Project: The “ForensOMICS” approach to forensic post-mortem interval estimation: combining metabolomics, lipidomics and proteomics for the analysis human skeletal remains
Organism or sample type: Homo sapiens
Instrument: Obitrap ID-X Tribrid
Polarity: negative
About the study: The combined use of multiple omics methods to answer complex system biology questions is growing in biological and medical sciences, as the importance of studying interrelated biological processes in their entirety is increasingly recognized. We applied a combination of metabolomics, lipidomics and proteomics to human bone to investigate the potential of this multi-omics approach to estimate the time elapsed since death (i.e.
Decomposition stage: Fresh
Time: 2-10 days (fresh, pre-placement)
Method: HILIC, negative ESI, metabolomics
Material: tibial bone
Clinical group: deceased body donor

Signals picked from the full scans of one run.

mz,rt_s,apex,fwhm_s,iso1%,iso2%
481.213,110,5.7e4,7,-,-
383.240,110,5.5e4,8,-,-
681.426,110,5.4e4,6,-,-
583.170,110,5.3e4,8,-,-
473.274,110,5.2e4,12,-,-
427.172,110,5.1e4,4,-,-
425.274,110,5.0e4,5,-,-
498.291,110,5.0e4,8,-,-
723.541,110,4.9e4,18,-,-
377.002,110,4.6e4,6,-,-
375.040,110,4.1e4,15,-,-
441.268,110,3.8e4,5,-,-
577.321,110,3.8e4,6,-,-
631.402,110,3.8e4,11,-,-
606.869,110,3.7e4,6,-,-
397.279,110,3.6e4,6,-,-
536.366,110,3.4e4,8,-,-
484.868,111,1.3e5,6,-,-
635.162,111,1.1e5,5,39,-
361.198,111,7.2e4,6,-,-
373.244,111,3.7e4,6,-,-
552.855,112,1.5e5,6,-,-
487.001,112,1.2e5,7,-,-
379.187,112,9.7e4,10,-,-
447.175,112,9.5e4,8,-,-
389.249,112,9.3e4,8,-,-
413.229,112,9.0e4,10,-,-
449.211,112,8.1e4,5,-,-
380.211,112,8.0e4,6,-,-
756.817,112,7.7e4,7,-,-
515.162,112,7.3e4,8,-,-
629.383,112,7.2e4,5,-,-
583.147,112,6.6e4,5,-,-
429.152,112,5.5e4,6,-,-
607.402,112,5.4e4,7,-,-
719.123,112,5.3e4,5,-,-
787.111,112,5.2e4,6,-,-
442.892,112,5.2e4,6,-,-
645.381,112,5.1e4,7,-,-
403.208,112,4.3e4,6,-,-
576.318,112,4.0e4,7,-,-
623.396,112,3.8e4,4,-,-
605.872,112,3.1e4,7,-,-
610.304,112,3.1e4,5,-,-
586.289,112,3.0e4,4,-,-
387.259,112,7.0e4,6,-,-
651.135,112,5.4e4,8,-,-
573.417,112,3.3e4,6,-,-
410.301,112,3.0e4,5,-,-
440.995,113,1.3e5,8,-,-
869.079,113,5.1e4,5,-,-
395.165,113,3.6e4,5,-,-
619.399,113,3.0e4,6,-,-
413.275,113,3.0e4,8,-,-
665.118,113,1.0e5,9,34,-
749.080,113,4.8e4,7,-,-
598.134,113,4.4e4,7,-,-
441.250,114,1.5e5,6,-,-
733.106,114,7.8e4,7,-,-
618.361,114,7.5e4,9,-,-
417.218,114,5.1e4,9,-,-
423.007,114,4.8e4,6,-,-
415.288,114,4.6e4,12,-,-
801.092,114,4.5e4,8,-,-
497.139,114,3.8e4,5,-,-
724.543,114,3.8e4,6,-,-
590.448,114,3.2e4,8,-,-
741.586,115,1.4e5,9,58,-
545.118,115,1.0e5,7,-,-
477.131,115,9.9e4,6,-,-
485.277,115,8.6e4,8,-,-
637.357,115,7.1e4,8,-,-
631.454,115,6.5e4,11,-,-
643.490,115,5.9e4,11,-,-
817.066,115,5.2e4,6,-,-
491.321,115,5.0e4,4,47,-
364.255,115,4.9e4,19,-,-
436.315,115,4.7e4,6,-,-
590.335,115,4.1e4,6,-,-
412.341,115,3.7e4,4,-,-
980.975,115,3.6e4,3,-,-
527.268,115,3.5e4,6,-,-
637.411,115,3.4e4,4,-,-
409.143,115,1.5e5,6,19,-
597.131,115,1.5e5,9,-,-
651.373,115,1.5e5,4,34,-
594.362,115,1.3e5,9,-,-
613.105,115,8.0e4,6,84,-
643.398,115,7.1e4,5,-,-
624.319,115,6.6e4,5,60,-
587.432,115,6.6e4,5,33,-
619.365,115,5.3e4,5,-,-
729.495,115,5.0e4,6,72,-
495.159,115,4.1e4,8,-,-
605.441,115,3.7e4,13,-,-
567.460,115,3.3e4,5,-,-
639.427,115,3.1e4,5,-,-
771.542,116,9.7e4,5,50,-
407.289,116,9.4e4,5,21,-
673.355,116,8.2e4,4,50,-
361.203,116,8.1e4,5,35,-
681.092,116,7.4e4,8,-,-
511.078,116,6.6e4,7,52,-
623.472,116,6.0e4,9,58,-
737.558,116,5.5e4,5,56,-
510.233,116,5.3e4,5,39,-
431.182,116,5.0e4,5,-,-
671.432,116,3.6e4,5,-,-
741.342,116,3.5e4,5,-,-
383.141,116,3.4e4,4,-,-
403.187,116,3.4e4,7,-,-
627.499,116,1.6e5,8,46,-
615.459,116,1.4e5,8,49,-
378.224,116,1.2e5,6,-,-
621.417,116,1.1e5,5,37,25
645.417,116,9.2e4,8,45,-
636.429,116,8.5e4,3,-,-
592.464,116,7.6e4,9,-,-
589.444,116,7.1e4,10,-,-
699.539,116,6.7e4,11,-,-
395.151,116,6.1e4,11,-,-
433.010,116,5.5e4,14,42,-
611.431,116,4.5e4,8,-,-
606.471,116,4.4e4,4,-,-
446.212,116,4.2e4,5,-,-
617.387,116,4.0e4,4,-,-
445.130,116,3.9e4,7,-,-
410.160,116,3.7e4,7,-,-
711.385,116,3.7e4,5,-,-
450.924,116,3.4e4,4,-,-
630.471,116,3.4e4,3,-,-
663.459,116,3.3e4,5,-,-
514.198,116,3.2e4,6,-,-
360.049,116,3.0e4,5,-,-
614.446,116,3.0e4,9,-,-
493.067,116,3.0e4,6,-,-
695.511,116,3.0e4,6,-,-
480.277,117,6.7e4,14,-,-
609.470,117,6.3e4,6,34,-
595.365,117,5.4e4,9,-,-
601.448,117,5.0e4,6,-,-
637.444,117,4.9e4,12,53,-
389.074,117,4.9e4,6,-,-
765.586,117,6.9e4,14,56,-
504.277,118,5.1e4,8,-,-
386.268,118,4.3e4,7,-,-
701.554,118,4.0e4,8,-,-
355.174,118,3.6e4,6,-,-
543.160,119,9.8e4,6,30,-
553.329,119,9.1e4,7,50,-
433.216,119,9.0e4,14,33,-
611.147,119,5.7e4,5,105,-
665.389,119,5.4e4,7,-,-
663.450,119,4.5e4,8,-,-
596.378,119,4.3e4,7,-,-
540.214,119,3.9e4,4,-,-
644.379,119,3.6e4,14,-,-
421.028,119,3.4e4,9,-,-
625.448,119,1.4e5,4,35,-
593.475,119,1.2e5,9,43,-
629.515,119,1.1e5,8,49,-
645.508,119,1.0e5,7,52,-
743.599,119,8.4e4,8,46,-
524.249,119,5.6e4,6,-,-
472.227,119,5.6e4,5,-,-
638.334,119,5.2e4,5,-,-
604.350,119,4.8e4,8,-,-
687.371,119,4.1e4,6,-,-
679.134,119,3.7e4,5,-,-
635.432,119,3.7e4,6,-,-
603.463,119,3.3e4,6,-,-
379.228,119,3.2e4,8,-,-
475.173,120,1.5e5,7,34,-
355.283,120,1.1e5,14,21,-
647.429,120,6.9e4,4,-,-
659.432,120,6.8e4,5,62,-
423.159,120,6.5e4,5,-,-
389.229,120,5.4e4,7,-,-
650.443,120,5.2e4,3,-,-
709.525,120,4.9e4,8,57,-
653.443,120,4.4e4,5,-,-
733.553,120,4.1e4,5,-,-
491.147,120,3.8e4,6,-,-
755.463,120,3.6e4,8,-,-
365.268,120,3.4e4,12,-,-
371.257,120,3.3e4,7,-,-
539.091,120,3.2e4,5,-,-
676.459,120,1.6e5,4,46,-
636.518,120,1.4e5,5,33,-
641.474,120,1.4e5,9,-,-
642.476,120,1.3e5,5,-,-
373.201,120,1.3e5,10,27,-
679.404,120,8.3e4,4,40,-
785.558,120,7.1e4,7,58,26
751.573,120,7.0e4,7,50,-
507.028,120,6.4e4,15,50,-
701.387,120,5.7e4,3,65,-
668.526,120,5.6e4,5,-,-
628.462,120,5.1e4,8,-,-
610.503,120,4.5e4,4,-,-
675.483,120,4.2e4,4,-,-
656.489,120,4.2e4,5,-,-
679.531,120,4.0e4,10,-,-
482.292,120,3.8e4,9,-,-
456.342,120,3.6e4,7,-,-
452.276,121,1.6e5,5,31,-
521.081,121,1.5e5,6,38,32
635.484,121,1.3e5,5,33,-
455.263,121,1.1e5,11,25,-
658.500,121,7.1e4,4,-,-
497.026,121,6.5e4,8,-,-
709.467,121,6.1e4,5,-,-
510.982,121,5.7e4,6,-,-
667.492,121,5.4e4,6,37,-
485.066,121,5.3e4,4,-,-
667.400,121,4.6e4,8,-,-
459.147,121,4.2e4,5,-,-
743.511,121,4.0e4,5,-,-
585.341,121,3.4e4,5,-,-
401.140,121,3.4e4,7,-,-
385.311,121,3.3e4,9,-,-
865.406,121,3.1e4,4,-,-
644.494,121,3.0e4,11,-,-
669.529,122,1.1e5,6,-,-
729.433,122,7.5e4,5,-,-
415.244,122,7.4e4,9,-,-
405.241,122,7.2e4,7,-,-
438.331,122,5.9e4,5,-,-
445.083,122,4.6e4,6,-,-
797.419,122,4.5e4,6,-,-
409.180,122,3.3e4,5,-,-
478.292,122,1.2e5,5,24,-
409.305,122,8.1e4,6,-,-
525.377,122,6.9e4,5,-,-
509.098,122,5.6e4,5,-,-
723.155,122,4.4e4,7,-,-
417.208,122,4.0e4,6,-,-
983.691,122,3.8e4,4,68,-
463.093,122,3.5e4,4,-,-
465.054,122,3.4e4,9,-,-
647.523,123,1.5e5,8,46,16
651.502,123,1.2e5,14,49,-
627.461,123,8.7e4,8,-,-
587.180,123,7.1e4,13,-,-
465.284,123,6.3e4,8,-,-
687.476,123,5.7e4,6,-,-
669.504,123,5.3e4,8,-,-
581.047,123,5.2e4,8,-,-
655.167,123,5.1e4,14,-,-
413.252,123,4.4e4,9,-,-
362.268,123,3.5e4,4,-,-
428.282,123,3.4e4,6,-,-
632.000,123,4.7e4,5,-,-
600.396,123,4.7e4,11,-,-
354.217,123,4.6e4,13,-,-
463.268,123,4.5e4,9,-,-
400.283,123,4.2e4,5,-,-
728.986,123,4.0e4,5,-,-
604.980,123,3.6e4,4,-,-
871.612,123,3.3e4,12,-,-
603.008,123,3.2e4,8,-,-
682.997,123,3.1e4,2,-,-
658.331,123,3.0e4,6,-,-
869.269,124,1.5e5,5,39,-
373.273,124,4.5e4,6,-,-
615.351,124,3.8e4,4,-,-
819.449,124,3.3e4,8,-,-
524.998,125,6.5e4,5,-,-
571.492,125,5.5e4,8,38,-
693.528,125,1.2e5,6,48,-
763.435,125,1.1e5,7,59,-
425.203,125,1.1e5,11,-,-
705.466,125,1.0e5,8,55,-
513.308,125,9.8e4,5,-,-
645.474,125,8.1e4,4,39,-
657.528,125,7.9e4,12,65,-
509.286,125,7.8e4,6,-,-
452.222,125,7.7e4,6,-,-
509.176,125,7.2e4,13,-,-
429.239,125,7.0e4,6,42,-
572.210,125,6.8e4,11,-,-
463.288,125,6.4e4,10,-,-
795.528,125,6.2e4,5,44,-
433.278,125,6.0e4,7,-,-
805.554,125,6.0e4,5,66,-
579.008,125,5.9e4,5,-,-
633.483,125,5.8e4,5,-,-
841.440,125,5.6e4,10,75,37
368.278,125,5.4e4,5,-,-
526.354,125,4.9e4,12,-,-
456.259,125,4.9e4,6,-,-
557.350,125,4.8e4,12,-,-
653.481,125,4.7e4,4,-,-
751.461,125,4.7e4,6,-,-
831.422,125,4.5e4,9,-,-
959.725,125,4.4e4,5,-,-
681.461,125,4.0e4,7,-,-
798.571,125,3.7e4,8,-,-
553.125,125,3.7e4,5,-,-
510.305,125,3.6e4,9,-,-
1066.993,126,1.5e5,6,24,-
405.226,126,1.2e5,5,25,-
683.474,126,5.7e4,8,50,-
493.307,126,5.3e4,6,-,-
389.196,126,4.9e4,5,-,-
643.456,126,4.9e4,3,-,-
625.519,126,4.5e4,5,-,-
1027.713,126,4.4e4,6,73,-
747.451,126,4.3e4,6,48,-
557.332,126,4.1e4,4,-,-
759.486,126,4.0e4,9,-,-
541.267,126,3.7e4,5,-,-
733.413,126,3.5e4,5,-,-
608.289,126,3.1e4,6,-,-
676.560,126,3.1e4,9,-,-
363.219,126,1.3e5,5,-,-
741.455,126,1.1e5,7,35,-
642.004,126,1.0e5,5,-,-
612.518,126,6.7e4,5,60,-
481.222,126,6.5e4,9,42,-
659.486,126,5.0e4,5,-,-
937.736,126,3.2e4,4,-,-
1096.707,126,3.2e4,5,-,-
429.215,127,1.2e5,9,-,-
670.541,127,9.8e4,5,-,-
679.463,127,9.6e4,7,43,-
1079.726,127,8.5e4,7,60,25
773.453,127,7.2e4,9,55,-
419.206,127,6.1e4,6,-,-
426.299,127,5.9e4,5,-,-
870.610,127,5.7e4,11,-,-
913.658,127,5.2e4,6,48,-
1085.680,127,4.9e4,6,-,-
427.200,127,4.3e4,10,-,-
613.109,127,4.0e4,4,-,-
659.562,127,3.8e4,7,-,-
362.253,127,3.4e4,5,-,-
417.284,127,1.4e5,7,20,-
758.482,127,1.3e5,8,-,-
519.193,127,9.5e4,12,-,-
673.578,127,8.2e4,12,64,-
675.557,127,7.5e4,8,-,-
497.202,127,6.5e4,11,-,-
441.188,127,5.8e4,14,-,-
728.502,127,5.0e4,5,43,-
493.190,127,4.9e4,11,-,-
1147.713,127,4.6e4,8,83,-
960.728,127,3.1e4,5,-,-
820.452,127,3.0e4,5,-,-
366.299,128,9.8e4,6,21,-
395.261,128,9.1e4,8,-,-
660.516,128,9.0e4,5,40,-
671.544,128,7.6e4,5,54,-
826.469,128,6.6e4,8,-,-
713.472,128,6.2e4,6,42,-
487.194,128,5.0e4,9,-,-
912.656,129,8.1e4,11,-,-
893.453,129,7.3e4,9,64,-
765.434,129,3.6e4,9,-,-
815.437,129,3.4e4,8,-,-
723.155,129,3.2e4,6,-,-
556.347,129,1.4e5,11,-,-
707.181,129,9.6e4,5,-,-
481.351,129,6.9e4,5,38,-
474.243,129,5.9e4,6,-,-
961.441,129,4.7e4,9,50,-
512.298,129,4.2e4,5,-,-
703.443,129,4.0e4,6,-,-
680.017,129,3.9e4,5,-,-
935.260,129,3.8e4,4,-,-
827.447,129,3.5e4,7,72,-
523.320,129,3.2e4,5,-,-
479.106,129,3.1e4,9,-,-
527.357,129,3.0e4,9,-,-
659.115,130,1.5e5,5,53,-
639.193,130,1.2e5,13,28,-
662.990,130,1.0e5,5,-,-
392.315,130,9.4e4,7,28,-
467.299,130,5.9e4,9,-,-
565.189,130,5.8e4,6,-,-
775.168,130,4.9e4,6,-,-
633.176,130,4.6e4,11,-,-
561.177,130,3.7e4,11,-,-
415.316,130,1.4e5,5,39,-
577.162,130,4.8e4,6,42,-
645.150,130,3.7e4,6,-,-
629.164,130,3.1e4,6,-,-
374.044,131,5.0e4,8,-,-
649.011,131,4.6e4,5,-,-
375.289,131,4.6e4,8,31,-
588.328,131,4.1e4,6,-,-
843.154,131,3.9e4,4,-,-
375.041,131,3.4e4,8,-,-
773.092,131,3.1e4,6,-,-
583.117,132,7.7e4,5,46,29
651.472,132,7.3e4,5,50,-
661.115,132,5.9e4,5,-,-
421.046,132,5.4e4,7,26,-
669.398,132,5.2e4,5,-,-
811.454,132,5.2e4,5,65,-
